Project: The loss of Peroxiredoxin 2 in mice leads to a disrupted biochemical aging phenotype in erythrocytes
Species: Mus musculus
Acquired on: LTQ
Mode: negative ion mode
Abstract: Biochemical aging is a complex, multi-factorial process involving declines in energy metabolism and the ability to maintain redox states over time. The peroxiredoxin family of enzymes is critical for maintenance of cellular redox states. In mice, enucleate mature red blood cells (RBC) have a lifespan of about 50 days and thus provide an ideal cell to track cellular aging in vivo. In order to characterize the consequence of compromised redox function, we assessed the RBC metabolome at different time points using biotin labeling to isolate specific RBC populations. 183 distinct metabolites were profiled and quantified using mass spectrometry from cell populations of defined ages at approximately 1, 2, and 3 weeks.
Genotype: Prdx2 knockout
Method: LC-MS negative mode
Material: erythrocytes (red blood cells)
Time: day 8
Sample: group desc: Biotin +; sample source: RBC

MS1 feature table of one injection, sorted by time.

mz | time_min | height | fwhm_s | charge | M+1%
547.2 | 4.71 | 9.8e2 | 2 | - | -
525.0 | 4.71 | 2.4e3 | 1 | - | -
504.0 | 4.71 | 2.3e3 | 3 | - | -
449.0 | 4.71 | 1.5e3 | 4 | - | -
543.3 | 4.71 | 1.1e3 | 5 | - | -
554.2 | 4.71 | 9.8e2 | 3 | - | -
575.8 | 4.71 | 9.7e2 | 4 | - | -
368.9 | 4.71 | 9.7e2 | 2 | - | -
374.9 | 4.72 | 2.9e3 | 3 | - | -
523.6 | 4.72 | 2.3e3 | 5 | - | -
370.6 | 4.72 | 2.1e3 | 7 | - | -
518.2 | 4.72 | 1.5e3 | 6 | - | -
397.5 | 4.72 | 1.3e3 | 3 | - | -
414.5 | 4.72 | 1.1e3 | 5 | - | -
596.0 | 4.72 | 1.0e3 | 4 | - | -
524.3 | 4.73 | 2.8e3 | 9 | - | -
592.1 | 4.73 | 2.2e3 | 8 | 1 | 46
407.7 | 4.73 | 1.9e3 | 4 | - | -
629.8 | 4.73 | 1.2e3 | 2 | - | -
329.7 | 4.73 | 1.1e3 | 3 | - | -
459.5 | 4.73 | 1.0e3 | 2 | - | -
433.0 | 4.73 | 9.9e2 | 7 | - | -
510.4 | 4.73 | 9.5e2 | 5 | - | -
436.5 | 4.74 | 2.1e3 | 2 | - | -
328.6 | 4.74 | 1.8e3 | 4 | - | -
441.5 | 4.74 | 1.4e3 | 2 | - | -
546.6 | 4.74 | 1.3e3 | 12 | - | -
468.6 | 4.74 | 1.2e3 | 11 | - | -
366.2 | 4.74 | 1.1e3 | 2 | - | -
550.3 | 4.74 | 1.0e3 | 4 | - | -
350.6 | 4.74 | 2.0e3 | 4 | - | -
373.0 | 4.74 | 1.9e3 | 4 | - | -
484.5 | 4.74 | 1.7e3 | 17 | - | -
408.2 | 4.74 | 1.5e3 | 3 | - | -
387.0 | 4.74 | 1.5e3 | 4 | - | -
288.4 | 4.74 | 1.2e3 | 3 | - | -
308.4 | 4.74 | 1.1e3 | 8 | - | -
496.7 | 4.74 | 1.1e3 | 7 | - | -
654.6 | 4.74 | 9.7e2 | 9 | - | -
355.1 | 4.75 | 1.5e3 | 5 | - | -
471.7 | 4.75 | 1.3e3 | 5 | - | -
409.7 | 4.75 | 1.2e3 | 4 | - | -
495.5 | 4.75 | 1.1e3 | 6 | - | -
302.3 | 4.75 | 1.0e3 | 6 | - | -
449.4 | 4.75 | 9.8e2 | 6 | - | -
272.4 | 4.76 | 2.5e3 | 3 | - | -
378.6 | 4.76 | 1.5e3 | 3 | - | -
612.9 | 4.76 | 1.5e3 | 6 | - | -
490.6 | 4.76 | 1.4e3 | 12 | - | -
445.3 | 4.76 | 1.3e3 | 3 | - | -
454.4 | 4.76 | 1.1e3 | 9 | - | -
677.9 | 4.76 | 1.1e3 | 4 | - | -
591.8 | 4.77 | 2.0e3 | 5 | 1 | 53
478.5 | 4.77 | 2.0e3 | 2 | - | -
532.4 | 4.77 | 1.5e3 | 2 | - | -
460.6 | 4.77 | 1.4e3 | 11 | - | -
517.6 | 4.77 | 1.1e3 | 5 | - | -
568.2 | 4.77 | 1.1e3 | 2 | - | -
105.9 | 4.77 | 5.2e3 | 3 | - | -
266.4 | 4.77 | 4.9e3 | 2 | - | -
167.1 | 4.77 | 3.5e3 | 32 | - | -
267.3 | 4.77 | 2.3e3 | 4 | - | -
431.4 | 4.77 | 1.6e3 | 9 | - | -
415.5 | 4.77 | 1.4e3 | 5 | - | -
514.2 | 4.77 | 1.3e3 | 5 | - | -
395.5 | 4.77 | 1.2e3 | 7 | - | -
483.3 | 4.77 | 1.1e3 | 5 | - | -
403.1 | 4.77 | 1.1e3 | 5 | - | -
443.6 | 4.77 | 1.1e3 | 5 | - | -
562.3 | 4.77 | 9.6e2 | 5 | - | -
356.6 | 4.78 | 4.2e3 | 17 | 1 | 29
310.2 | 4.78 | 2.7e3 | 5 | - | -
502.7 | 4.78 | 1.8e3 | 3 | - | -
500.4 | 4.78 | 1.7e3 | 6 | - | -
378.2 | 4.78 | 1.6e3 | 4 | - | -
384.7 | 4.78 | 1.4e3 | 6 | - | -
470.6 | 4.78 | 1.3e3 | 2 | - | -
359.0 | 4.78 | 1.2e3 | 4 | - | -
324.3 | 4.78 | 1.2e3 | 2 | - | -
595.0 | 4.78 | 1.2e3 | 2 | - | -
467.2 | 4.78 | 1.1e3 | 9 | - | -
546.1 | 4.78 | 9.8e2 | 6 | - | -
607.6 | 4.78 | 9.6e2 | 3 | - | -
252.1 | 4.79 | 1.9e3 | 6 | - | -
478.0 | 4.79 | 1.7e3 | 1 | - | -
296.3 | 4.79 | 1.5e3 | 4 | - | -
433.6 | 4.79 | 1.3e3 | 4 | - | -
491.3 | 4.79 | 1.3e3 | 2 | - | -
412.5 | 4.79 | 1.1e3 | 3 | - | -
512.7 | 4.79 | 9.5e2 | 9 | - | -
367.5 | 4.80 | 1.8e3 | 6 | - | -
532.0 | 4.80 | 1.5e3 | 3 | - | -
459.0 | 4.80 | 1.3e3 | 3 | - | -
497.9 | 4.80 | 1.3e3 | 2 | - | -
585.4 | 4.80 | 1.3e3 | 5 | - | -
435.5 | 4.80 | 1.2e3 | 10 | - | -
410.6 | 4.80 | 1.2e3 | 2 | - | -
650.6 | 4.80 | 1.2e3 | 5 | 1 | 31
447.1 | 4.80 | 1.0e3 | 3 | - | -
504.8 | 4.80 | 9.8e2 | 4 | - | -
559.7 | 4.80 | 9.7e2 | 5 | - | -
418.3 | 4.80 | 5.5e3 | 6 | - | -
309.2 | 4.80 | 1.6e3 | 8 | - | -
500.0 | 4.80 | 1.5e3 | 3 | - | -
493.4 | 4.80 | 1.4e3 | 2 | - | -
506.9 | 4.80 | 1.3e3 | 6 | - | -
456.4 | 4.80 | 1.2e3 | 7 | - | -
386.6 | 4.80 | 1.1e3 | 4 | - | -
423.3 | 4.80 | 9.7e2 | 5 | - | -
440.5 | 4.81 | 4.8e3 | 16 | - | -
400.8 | 4.81 | 2.9e3 | 16 | - | -
436.8 | 4.81 | 1.5e3 | 10 | - | -
526.5 | 4.81 | 1.3e3 | 4 | 1 | 34
463.5 | 4.81 | 1.2e3 | 2 | - | -
339.0 | 4.81 | 1.1e3 | 3 | - | -
441.6 | 4.82 | 3.6e3 | 2 | - | -
859.0 | 4.82 | 1.8e3 | 2 | 1 | 63
558.4 | 4.82 | 1.6e3 | 3 | - | -
492.6 | 4.82 | 1.3e3 | 3 | - | -
384.0 | 4.82 | 1.3e3 | 5 | - | -
372.1 | 4.82 | 1.3e3 | 5 | - | -
526.1 | 4.82 | 1.2e3 | 2 | - | -
370.9 | 4.82 | 1.0e3 | 4 | - | -
511.2 | 4.82 | 9.7e2 | 4 | - | -
665.3 | 4.82 | 9.3e2 | 2 | - | -
379.9 | 4.83 | 6.6e3 | 2 | 1 | 31
381.9 | 4.83 | 4.1e3 | 2 | 1 | 32
443.7 | 4.83 | 3.0e3 | 2 | - | -
442.8 | 4.83 | 2.7e3 | 3 | - | -
416.9 | 4.83 | 2.6e3 | 4 | - | -
373.4 | 4.83 | 1.5e3 | 3 | - | -
324.7 | 4.83 | 1.5e3 | 3 | - | -
427.1 | 4.83 | 1.4e3 | 3 | - | -
385.1 | 4.83 | 1.3e3 | 5 | - | -
366.9 | 4.83 | 1.2e3 | 6 | - | -
453.1 | 4.83 | 1.2e3 | 7 | - | -
450.6 | 4.83 | 1.0e3 | 6 | - | -
308.9 | 4.83 | 1.7e3 | 3 | - | -
408.7 | 4.83 | 1.4e3 | 3 | - | -
449.8 | 4.83 | 1.3e3 | 4 | - | -
351.2 | 4.83 | 1.2e3 | 6 | - | -
717.0 | 4.83 | 1.0e3 | 10 | - | -
430.3 | 4.83 | 1.0e3 | 4 | - | -
510.3 | 4.83 | 1.0e3 | 3 | - | -
566.4 | 4.83 | 9.6e2 | 4 | - | -
428.7 | 4.83 | 9.5e2 | 10 | - | -
478.8 | 4.84 | 1.4e3 | 5 | - | -
453.9 | 4.84 | 1.4e3 | 3 | - | -
670.6 | 4.84 | 1.2e3 | 2 | - | -
481.6 | 4.84 | 9.6e2 | 5 | - | -
363.3 | 4.85 | 2.0e3 | 2 | - | -
348.6 | 4.85 | 1.6e3 | 5 | - | -
266.4 | 4.86 | 5.2e3 | 2 | - | -
105.9 | 4.86 | 3.7e3 | 4 | - | -
265.3 | 4.86 | 3.1e3 | 3 | - | -
502.4 | 4.86 | 2.6e3 | 8 | 1 | 38
218.2 | 4.86 | 1.6e3 | 3 | - | -
694.1 | 4.86 | 1.3e3 | 3 | - | -
519.6 | 4.86 | 1.0e3 | 2 | - | -
462.2 | 4.86 | 9.8e2 | 11 | - | -
412.2 | 4.86 | 9.8e2 | 4 | - | -
547.5 | 4.86 | 9.5e2 | 3 | - | -
238.1 | 4.87 | 3.4e3 | 3 | - | -
376.6 | 4.87 | 1.6e3 | 12 | - | -
394.9 | 4.87 | 1.4e3 | 3 | - | -
455.6 | 4.87 | 1.3e3 | 6 | - | -
466.7 | 4.87 | 1.2e3 | 5 | - | -
379.4 | 4.87 | 1.1e3 | 2 | - | -
345.5 | 4.87 | 1.2e4 | 2 | 1 | 21
344.5 | 4.87 | 1.1e4 | 2 | - | -
343.5 | 4.87 | 8.2e3 | 2 | - | -
341.4 | 4.87 | 3.9e3 | 2 | - | -
170.3 | 4.87 | 3.1e3 | 3 | - | -
440.0 | 4.87 | 2.5e3 | 3 | - | -
282.3 | 4.87 | 2.5e3 | 11 | - | -
339.4 | 4.87 | 2.3e3 | 2 | - | -
396.2 | 4.87 | 2.1e3 | 8 | - | -
340.5 | 4.87 | 2.0e3 | 3 | - | -
336.5 | 4.87 | 1.6e3 | 3 | - | -
204.2 | 4.87 | 1.5e3 | 10 | - | -
384.7 | 4.87 | 1.5e3 | 2 | - | -
405.3 | 4.87 | 1.5e3 | 2 | - | -
252.5 | 4.87 | 1.3e3 | 3 | - | -
358.4 | 4.87 | 1.2e3 | 4 | - | -
404.1 | 4.87 | 1.2e3 | 3 | - | -
378.6 | 4.87 | 1.1e3 | 5 | - | -
447.2 | 4.87 | 1.0e3 | 3 | - | -
323.5 | 4.87 | 1.0e3 | 4 | - | -
407.4 | 4.87 | 9.6e2 | 3 | - | -
368.4 | 4.87 | 9.4e2 | 2 | - | -
268.4 | 4.88 | 2.8e3 | 2 | - | -
332.4 | 4.88 | 2.4e3 | 4 | - | -
392.6 | 4.88 | 2.0e3 | 8 | - | -
338.5 | 4.88 | 1.8e3 | 2 | - | -
560.7 | 4.88 | 1.5e3 | 3 | - | -
350.4 | 4.88 | 1.4e3 | 6 | - | -
402.0 | 4.88 | 1.4e3 | 4 | - | -
337.5 | 4.88 | 1.2e3 | 2 | - | -
307.2 | 4.88 | 1.2e3 | 3 | - | -
560.2 | 4.88 | 1.1e3 | 4 | - | -
